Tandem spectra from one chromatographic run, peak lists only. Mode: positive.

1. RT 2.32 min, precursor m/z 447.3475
141.1204 81
141.8454 3
149.0208 10
271.2233 3
275.0965 2
284.8486 2
289.1873 100
307.2265 19
312.7939 3
317.1485 3
318.3280 4
342.4130 2
348.2922 3
349.3526 3
359.2015 2
366.8615 5
367.9354 3
374.1689 3
384.4437 6
385.1697 2
387.9790 2
403.3632 3
405.4855 3
410.1041 2
412.2589 5
413.2665 5
417.4401 2
425.3373 3
429.3984 17
430.2218 10
431.2226 35
432.1717 3

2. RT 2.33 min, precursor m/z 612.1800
106.9617 2
112.0506 8
149.0449 26
150.0434 4
151.0420 6
167.0557 7
213.8969 3
221.0838 31
222.0846 9
223.0800 13
239.0950 16
240.0968 4
241.0912 9
266.9982 4
268.9962 4
281.0507 13
282.0493 5
283.0480 9
285.0094 26
286.0096 12
287.0067 20
299.0622 17
300.0624 7
301.0591 13
346.9720 4
355.0698 73
356.0710 39
357.0678 100
386.0159 3
400.9834 6
402.9828 13
407.2186 3
417.0361 14
420.9924 12
491.0499 4
609.6046 2

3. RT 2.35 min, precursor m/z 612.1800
221.1789 4
222.0983 2
269.0784 2
281.1314 5
282.1939 2
283.1644 6
355.1009 65
356.1082 33
357.0859 100
358.1336 5
371.1349 5
372.1345 4
373.2107 6
538.6933 3
579.2306 11
580.5810 3
594.3010 9
595.3422 11

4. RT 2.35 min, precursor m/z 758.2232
129.9590 4
147.0640 6
149.0448 78
155.9237 3
167.0551 18
167.0803 4
169.9832 4
184.0731 10
221.0842 48
223.0651 6
225.0426 40
239.0941 23
251.1621 5
265.0158 5
281.0511 82
285.0092 12
299.0616 100
341.0180 44
344.9752 14
355.0699 51
359.0280 86
400.1691 4
415.0369 69
429.0885 18
468.3216 4
475.0018 8
480.7468 4
483.7935 4
504.3730 4
639.7837 4

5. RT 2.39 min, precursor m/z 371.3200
129.1048 28
133.1275 11
147.0764 19
205.1136 3
228.2621 3
241.1436 31
241.9932 3
243.2682 4
259.2527 100
263.3097 3
265.3177 8
288.9314 2
297.3159 3
298.3362 4
307.2797 4
311.2963 4
313.3430 11
317.0360 2
325.2470 6
326.3736 10
327.3388 4
329.1307 3
354.3718 14
355.2952 16
361.7904 3
363.0789 2

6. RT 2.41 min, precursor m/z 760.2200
183.9861 4
225.1502 4
265.3048 5
270.0875 4
281.1555 78
282.0871 45
283.1620 39
317.7706 4
341.1851 11
342.1478 8
343.1224 9
355.3083 7
405.4309 4
411.1552 5
417.2259 10
429.1975 23
430.0981 23
431.2132 41
445.4153 5
480.6950 5
503.3041 47
504.2578 22
505.3242 100
547.2841 4
556.4296 4
570.7626 5
615.3739 4
623.1233 5
657.5535 5
663.4752 5
697.5087 4
699.4937 5
742.5969 7
743.3175 14
744.9921 16
751.2581 4

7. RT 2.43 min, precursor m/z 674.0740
101.0708 2
142.0322 4
162.9926 11
165.0079 3
170.0271 4
192.9662 7
208.9971 3
219.9776 14
222.9355 22
235.9853 6
245.0580 4
247.9669 3
248.9754 5
249.0166 13
251.0324 8
261.0159 2
266.9913 5
277.0117 100
279.0274 17
293.9731 3
295.0221 10
305.9731 10
306.9814 5
322.9862 10
323.0190 88
324.0079 9
350.9959 3
351.9762 2
369.0050 27
370.0131 5
523.0121 8

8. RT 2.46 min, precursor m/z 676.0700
101.0705 3
103.0857 3
106.9457 3
142.0309 6
164.9908 12
170.0274 4
194.9651 7
210.9970 4
221.9745 10
222.9376 3
224.9333 24
234.8994 3
237.9860 3
245.0585 4
249.0189 3
250.9758 4
251.0145 11
253.0303 8
268.9894 7
277.0114 29
279.0096 100
281.0257 15
297.0190 12
307.9716 10
308.9816 3
323.0185 25
324.9839 15
325.0177 100
326.0047 10
352.9917 5
369.0066 3
371.0025 29
371.3195 3
372.0099 5
446.3387 3
448.4927 3

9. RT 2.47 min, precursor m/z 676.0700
279.1649 3
323.1578 4
325.1192 11
326.0664 5
327.0934 3
369.1009 14
370.0111 4
371.0731 100
372.1423 4
547.1821 3
595.4996 2
601.2084 2
658.3099 4
659.2085 5
667.5649 3

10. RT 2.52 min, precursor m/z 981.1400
97.0287 15
105.8479 4
107.8893 4
134.8487 4
136.0620 100
139.8795 4
152.0570 29
218.1801 4
284.8267 4
348.0717 12
374.3226 4
380.6841 5
383.4194 4
417.2317 4
600.2725 4
662.5225 4
746.4003 4
788.7555 5
790.4838 5
795.1309 4
899.0798 5
911.6951 4

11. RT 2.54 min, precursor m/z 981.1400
281.2218 4
355.0936 5
387.1106 4
429.1849 4
444.2136 13
501.0603 7
528.3765 6
610.0693 5
635.1316 5
636.1927 40
652.2635 21
675.2721 5
728.7347 4
729.4585 6
766.5345 6
798.2339 4
812.3334 9
814.6454 4
828.2537 10
830.2609 100
831.3258 14
844.8206 4
846.1991 62
846.9100 4
870.2462 4
881.9575 4
917.7159 4
918.4679 5
937.5656 11
945.7251 4
958.7834 15
963.2350 67
964.1719 19
964.8741 6
971.6594 4
972.8851 6

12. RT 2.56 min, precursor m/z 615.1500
324.1927 66
341.4135 6
342.3415 13
356.2435 13
357.3104 16
358.0980 15
359.2786 11
368.3523 6
387.2693 6
441.4397 6
464.3188 9
468.3112 8
469.4269 14
474.4144 9
484.4457 12
485.3174 10
486.3388 100
503.6801 7
517.5457 6
540.2275 6
552.8589 8
557.3840 7
569.2095 9
571.4263 12
575.3237 7
576.5768 7
580.7576 8
581.5754 6
583.1572 21
592.5905 8
597.2554 79
598.3862 46
603.4381 17
606.1635 23
607.0611 28
609.1210 17

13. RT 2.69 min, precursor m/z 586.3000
102.0679 9
103.0388 39
113.0591 8
124.0810 8
131.0701 17
133.0858 100
134.0890 13
139.1737 6
155.1712 5
177.1117 38
178.1161 6
202.8405 6
221.1383 11
243.2106 6
248.2289 5
264.2682 6
273.8126 5
327.0949 10
333.9039 5
466.3399 5
528.4783 5

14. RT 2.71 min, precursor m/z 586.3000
362.3612 12
398.7153 6
401.4151 10
413.3639 5
419.2884 5
427.6909 6
440.4351 5
443.0364 5
455.3381 6
456.2634 10
461.4975 6
463.4299 7
471.5531 7
481.4054 7
504.8316 6
523.4555 6
526.3676 5
528.5406 8
536.0944 5
540.7631 11
541.5797 12
542.4259 12
543.3290 10
550.3876 10
551.3958 12
554.2501 14
565.8186 11
568.5279 86
569.4354 42
570.5120 6
574.5538 7
575.2999 13
577.5621 100
578.3445 19
579.1492 21
580.9547 11

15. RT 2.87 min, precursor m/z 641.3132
462.3823 16
480.3899 70
498.3983 100
516.3710 72
605.4282 3
623.4308 17

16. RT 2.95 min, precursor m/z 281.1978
121.0952 3
123.0281 4
137.0673 2
147.1300 2
149.1478 4
150.0533 8
151.0520 5
155.1539 3
156.1559 3
165.1572 4
169.0716 2
171.0323 3
175.1616 3
179.1161 4
183.1764 5
189.1801 3
193.0958 3
197.1535 4
201.1563 3
205.1080 3
207.1547 7
211.0968 3
217.1473 9
219.1166 3
221.1508 10
223.2219 3
224.1513 2
225.0456 4
235.1088 23
236.1467 3
239.2219 5
245.1944 14
249.1397 5
253.1400 6
263.1551 100
264.1396 16

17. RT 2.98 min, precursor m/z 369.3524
133.1079 3
184.1340 2
205.2158 3
219.2639 3
221.2552 3
243.1423 4
244.2902 4
249.2473 4
267.2891 4
269.1673 2
271.3051 3
281.3145 4
285.2818 5
293.3662 3
294.2916 2
295.2456 7
297.2268 2
305.2978 3
307.2630 4
311.3808 2
313.2595 4
323.2759 13
324.2311 36
325.2510 9
326.2772 5
327.1973 6
333.2550 7
334.2736 6
335.3277 2
337.2431 9
338.2809 7
346.6760 2
351.2460 100
352.2729 29
353.2649 3
361.3285 19

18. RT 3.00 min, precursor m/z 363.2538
99.1292 8
121.1114 3
133.0958 6
149.1153 4
177.0056 6
177.9989 3
205.2309 2
222.2411 6
223.2101 3
231.2075 2
241.2607 2
245.2034 4
247.2475 16
249.2602 2
267.1779 3
269.2025 3
281.2577 12
283.2981 4
288.1370 5
289.3254 4
291.2715 4
299.2860 11
300.1607 4
301.2241 3
303.3127 3
307.2323 6
309.2785 43
317.2092 8
319.2997 6
327.2645 26
328.3046 3
331.2998 8
335.3747 3
340.9570 4
345.2860 100
346.2459 23

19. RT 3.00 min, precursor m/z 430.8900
98.9842 6
105.0334 2
248.1410 3
262.0482 3
328.0961 50
329.1004 8
332.1978 3
346.1070 100
347.1104 19
350.2079 4
412.1536 38
412.2603 8
413.1571 14
414.1649 3

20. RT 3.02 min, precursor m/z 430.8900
328.1830 3
346.1838 11
347.2610 2
350.3619 2
367.2795 2
385.3072 9
386.3223 7
387.2857 2
395.2974 2
412.2752 20
413.2966 25
414.3033 5
422.1089 100
422.7823 12
424.8370 3

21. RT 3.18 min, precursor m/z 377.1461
117.0763 3
243.1045 100
244.1470 13
245.1081 3
251.1383 2
252.1929 2
257.0794 10
275.2701 2
300.3216 3
314.2582 4
317.2857 7
332.2845 9
333.4032 3
341.2351 6
342.3048 3
345.2438 11
359.2351 54
360.1552 14
371.7387 2

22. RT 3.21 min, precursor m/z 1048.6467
106.9627 3
117.0916 7
131.0699 9
133.0860 100
175.0964 4
177.1119 15
179.1259 3
218.9698 2
270.3034 3
289.7568 3
315.3486 3
394.1051 3
581.1225 3

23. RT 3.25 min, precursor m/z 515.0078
104.9924 36
186.9952 100
268.9983 51

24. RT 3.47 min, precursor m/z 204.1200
145.1036 100
159.9933 2
168.1046 2
172.0294 3
186.1434 28
187.1643 16

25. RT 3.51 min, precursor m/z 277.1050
112.8597 2
147.9866 100
148.9880 7
157.1372 6
163.1510 3
171.0942 3
177.1028 3
179.1156 3
195.0286 12
201.1916 7
202.1199 3
203.1091 17
217.0536 5
221.1263 5
231.2514 3
233.0904 3
234.0135 4
235.2639 9
241.1871 5
245.1841 6
249.2809 5
259.1939 31
260.2643 8

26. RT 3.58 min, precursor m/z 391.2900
128.9532 2
133.0858 3
144.9276 10
149.0233 100
160.9017 4
167.0339 14
196.8778 4
311.8285 6

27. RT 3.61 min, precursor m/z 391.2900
113.0428 44
148.9953 90
167.0037 16
261.0265 28
279.2170 100
309.0169 7
310.0121 2
347.1768 3
373.2666 6
374.1702 6
379.7139 24
380.3559 3
382.2334 11
382.8738 8
385.2874 15
386.0500 2

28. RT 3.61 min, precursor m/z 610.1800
133.0858 13
149.0447 10
167.0551 2
177.1117 3
221.0840 21
239.0947 11
281.0510 11
285.0096 13
299.0615 13
344.9758 2
355.0697 100
400.9846 7
415.0369 9
418.9941 4
489.0536 4

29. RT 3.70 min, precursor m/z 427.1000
129.0355 3
185.1176 4
233.0686 2
269.2061 22
287.3154 5
298.0900 100
315.3081 7
327.3281 3
369.2634 3
383.2763 5
395.1986 5
409.2998 14
410.2701 6
416.0200 43
418.4332 23
421.6618 43

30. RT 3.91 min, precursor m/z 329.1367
95.0464 1
98.9841 2
123.0418 5
125.0208 1
129.1022 1
136.0488 1
137.0572 7
138.0651 2
140.1433 1
154.0388 4
165.0518 1
176.0652 2
181.0832 4
183.0625 10
195.0994 2
197.0571 27
197.0782 8
199.0363 11
237.1108 1
239.0877 1
255.1205 21
271.0940 9
297.1237 4
299.0897 1
329.1339 100

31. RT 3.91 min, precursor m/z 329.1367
123.0081 7
137.1145 12
138.0259 3
154.0862 10
181.2211 7
183.1479 15
195.1653 9
197.1233 100
199.1185 23
211.1543 3
239.1924 4
251.1075 4
253.2137 4
255.2252 43
256.0927 2
269.2082 2
271.1931 83
283.0275 2
284.1964 4
297.2090 20
299.3563 4
311.2359 13
312.3002 2

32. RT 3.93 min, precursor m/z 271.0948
106.9610 1
113.0597 2
123.0420 4
125.0203 3
137.0579 2
138.0649 2
139.0731 9
140.1435 10
153.0911 3
154.0391 2
158.1180 1
169.0858 4
179.0712 1
181.0836 4
183.0627 8
197.0574 24
197.0788 22
197.1140 4
207.9300 1
213.0510 3
213.1093 2
220.2337 1
225.1487 3
236.0282 1
253.1922 2
271.0952 100

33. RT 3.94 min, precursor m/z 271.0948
113.0556 2
136.9904 5
139.0092 7
154.0787 3
183.1677 2
197.0606 100
213.0720 13
225.1390 11
235.2408 3
253.1298 16

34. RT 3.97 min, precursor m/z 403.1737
154.0664 3
197.1747 11
199.0508 17
211.0974 8
213.1807 6
269.1950 4
271.1421 100
271.8606 3
285.2042 4
313.1873 2
329.2071 60
339.3407 3
340.2441 3
343.2489 15
345.1822 5
359.3081 2
367.3316 2
371.2906 2
373.2518 4
384.4256 3
385.3885 13
386.3656 3
394.2009 6
395.1676 5

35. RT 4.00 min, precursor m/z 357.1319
138.0333 3
154.1867 4
167.1521 2
181.1569 2
182.1383 3
196.9501 14
199.1924 17
209.1622 3
210.2506 2
211.2442 2
225.0898 73
227.1591 4
238.2415 3
240.1481 3
245.2604 4
251.1942 3
253.3150 2
269.2390 21
281.2588 2
282.1919 2
283.1428 100
284.1332 3
285.2237 2
297.2275 6
299.1057 12
311.3107 4
313.2678 3
321.3182 4
325.1484 8
327.2627 6
339.2751 28
340.3015 12
348.7802 82

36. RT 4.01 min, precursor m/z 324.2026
120.8427 15
130.0860 18
180.1312 14
180.1571 19
221.1187 23
230.9031 17
266.1704 18
267.0823 20
267.1203 100
279.2479 17
292.0946 18
306.2537 25
307.1539 28

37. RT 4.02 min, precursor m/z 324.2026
131.1642 4
155.1717 4
181.2132 4
194.1146 4
200.1477 3
209.1146 5
210.9552 8
221.2739 16
222.1825 5
224.1175 4
226.1688 8
237.1736 9
239.1771 20
240.1721 25
242.1347 9
242.9430 4
248.1753 3
251.2193 3
252.0580 10
259.2316 8
263.3264 4
264.2115 13
265.1411 22
266.2336 28
267.1036 46
267.7339 4
269.2919 4
279.1405 9
280.1791 9
282.1947 12
289.0961 33
292.2031 6
296.7449 8
306.2128 100
307.3457 43
315.8442 12

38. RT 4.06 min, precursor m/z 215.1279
97.1218 100
109.1460 5
113.1235 3
121.1298 9
123.1337 32
137.1809 4
139.0887 4
155.1611 7
157.0820 12
169.1301 4
179.2186 3
181.1766 10
197.1944 19
198.2449 5

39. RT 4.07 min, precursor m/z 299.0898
146.9475 2
157.0515 3
169.1008 3
175.0921 2
181.0783 2
182.1389 3
185.1998 3
187.2086 2
189.2286 3
197.2158 4
199.1016 19
201.2001 5
203.2023 4
211.1191 9
215.1762 23
221.1681 5
225.0788 100
226.1877 3
229.1795 8
237.2603 4
239.2352 14
240.2039 2
241.1585 6
243.1877 3
255.1537 12
257.3146 4
263.2197 11
264.1889 3
267.2491 3
271.2533 10
281.2333 98
282.2881 3

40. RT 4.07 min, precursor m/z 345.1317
175.9210 4
199.0360 6
200.0361 5
213.0518 20
214.0554 25
271.0940 24
272.0973 100
296.2271 3
328.1895 5

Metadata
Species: Mus musculus; MERS coronavirus
MS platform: LTQ Orbitrap Velos
Dose: 5x10^6 pfu
Method: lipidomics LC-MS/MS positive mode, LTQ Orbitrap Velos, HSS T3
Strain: C57BL/6J-hDPP4
Treatment: icMERS-CoV MA1 infection, 5x10^6 pfu
Time: day 7
Material: lung
Study: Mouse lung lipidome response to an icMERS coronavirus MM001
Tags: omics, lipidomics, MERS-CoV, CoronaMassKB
